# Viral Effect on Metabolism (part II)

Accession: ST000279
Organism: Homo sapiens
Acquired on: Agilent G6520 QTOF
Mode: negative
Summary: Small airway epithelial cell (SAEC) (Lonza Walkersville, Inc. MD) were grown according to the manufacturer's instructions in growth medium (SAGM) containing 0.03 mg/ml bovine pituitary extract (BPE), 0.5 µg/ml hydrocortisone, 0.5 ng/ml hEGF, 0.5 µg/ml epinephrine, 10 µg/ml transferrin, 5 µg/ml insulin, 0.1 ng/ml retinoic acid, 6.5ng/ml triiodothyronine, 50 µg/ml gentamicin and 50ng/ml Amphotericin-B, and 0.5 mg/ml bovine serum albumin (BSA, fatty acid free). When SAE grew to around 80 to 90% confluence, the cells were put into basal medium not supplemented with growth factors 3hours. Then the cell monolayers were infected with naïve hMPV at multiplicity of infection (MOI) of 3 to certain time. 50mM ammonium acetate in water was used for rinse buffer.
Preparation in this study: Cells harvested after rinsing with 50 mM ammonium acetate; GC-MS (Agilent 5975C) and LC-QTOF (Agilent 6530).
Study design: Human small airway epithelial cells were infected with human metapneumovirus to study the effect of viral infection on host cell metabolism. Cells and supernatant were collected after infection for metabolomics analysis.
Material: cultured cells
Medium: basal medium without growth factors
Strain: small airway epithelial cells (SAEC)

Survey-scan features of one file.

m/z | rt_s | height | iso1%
889.142 | 561 | 1.1e3 | -
253.076 | 562 | 1.3e3 | -
517.152 | 562 | 1.1e3 | -
160.061 | 562 | 1.1e3 | -
401.076 | 562 | 1.0e3 | -
387.058 | 563 | 2.0e3 | -
675.040 | 563 | 1.4e3 | -
394.160 | 564 | 2.1e3 | -
616.087 | 564 | 1.6e3 | -
356.008 | 564 | 1.4e3 | -
412.058 | 564 | 1.3e3 | -
832.187 | 564 | 1.2e3 | -
572.105 | 564 | 1.1e3 | -
277.050 | 564 | 9.2e2 | -
673.043 | 565 | 2.7e3 | -
413.053 | 565 | 1.6e3 | -
308.085 | 566 | 2.0e3 | -
201.051 | 566 | 1.6e3 | -
330.983 | 566 | 1.4e3 | -
631.059 | 567 | 2.2e3 | -
617.083 | 567 | 2.0e3 | -
674.223 | 567 | 1.9e3 | 47
418.090 | 567 | 1.5e3 | -
891.141 | 567 | 1.1e3 | -
452.149 | 568 | 1.7e3 | -
217.063 | 568 | 9.3e2 | -
558.131 | 569 | 2.8e3 | -
833.183 | 569 | 1.9e3 | -
194.992 | 569 | 1.6e3 | -
411.052 | 570 | 2.1e3 | -
177.041 | 570 | 1.8e3 | -
547.209 | 570 | 1.6e3 | -
235.069 | 570 | 1.4e3 | -
549.187 | 570 | 1.2e3 | 45
457.151 | 571 | 1.5e3 | -
178.019 | 571 | 1.2e3 | -
310.084 | 571 | 1.2e3 | -
776.224 | 571 | 9.2e2 | 59
876.168 | 572 | 1.1e3 | -
479.185 | 573 | 2.4e3 | -
251.070 | 573 | 1.4e3 | -
606.002 | 573 | 1.2e3 | -
189.047 | 574 | 2.1e3 | -
877.167 | 574 | 1.1e3 | -
735.261 | 574 | 9.1e2 | -
524.297 | 575 | 2.3e3 | 39
148.984 | 575 | 2.0e3 | -
931.126 | 575 | 1.2e3 | -
933.125 | 575 | 1.2e3 | -
116.972 | 575 | 1.1e3 | -
146.982 | 576 | 2.9e3 | -
407.064 | 576 | 2.3e3 | -
1011.324 | 576 | 2.0e3 | 49
374.989 | 576 | 1.8e3 | -
1091.264 | 576 | 1.5e3 | 41
1133.250 | 576 | 1.4e3 | -
235.180 | 576 | 1.0e3 | -
1135.247 | 577 | 1.4e3 | 41
761.246 | 577 | 1.3e3 | -
376.986 | 577 | 1.2e3 | -
333.005 | 579 | 9.0e2 | -
706.150 | 580 | 1.1e3 | -
431.107 | 581 | 1.6e3 | -
111.006 | 581 | 1.2e3 | -
330.978 | 581 | 1.2e3 | -
735.266 | 581 | 9.9e2 | -
609.184 | 582 | 2.8e3 | 45
837.192 | 582 | 2.1e3 | 38
318.034 | 582 | 1.1e3 | -
461.119 | 582 | 1.0e3 | -
193.005 | 583 | 1.8e3 | -
236.072 | 583 | 1.2e3 | -
908.055 | 583 | 9.2e2 | -
357.029 | 584 | 1.9e3 | -
393.067 | 584 | 1.4e3 | -
377.048 | 584 | 1.3e3 | -
631.167 | 584 | 1.3e3 | -
432.090 | 584 | 1.0e3 | -
998.352 | 585 | 1.2e3 | -
522.284 | 586 | 1.2e3 | -
391.123 | 586 | 1.0e3 | -
247.045 | 587 | 2.7e3 | -
359.027 | 587 | 1.5e3 | -
921.177 | 587 | 9.3e2 | -
284.265 | 588 | 2.4e3 | -
661.096 | 588 | 1.8e3 | -
436.125 | 588 | 1.6e3 | -
387.060 | 588 | 1.3e3 | -
311.025 | 589 | 1.0e3 | -
205.059 | 589 | 9.4e2 | -
522.279 | 590 | 1.4e3 | -
1097.272 | 590 | 9.6e2 | -
405.140 | 592 | 1.4e3 | -
493.124 | 592 | 1.0e3 | -
281.248 | 594 | 1.7e3 | -
116.966 | 594 | 1.5e3 | -
313.079 | 594 | 1.2e3 | -
280.983 | 596 | 1.6e3 | -
605.995 | 596 | 1.1e3 | -
968.998 | 596 | 1.1e3 | -
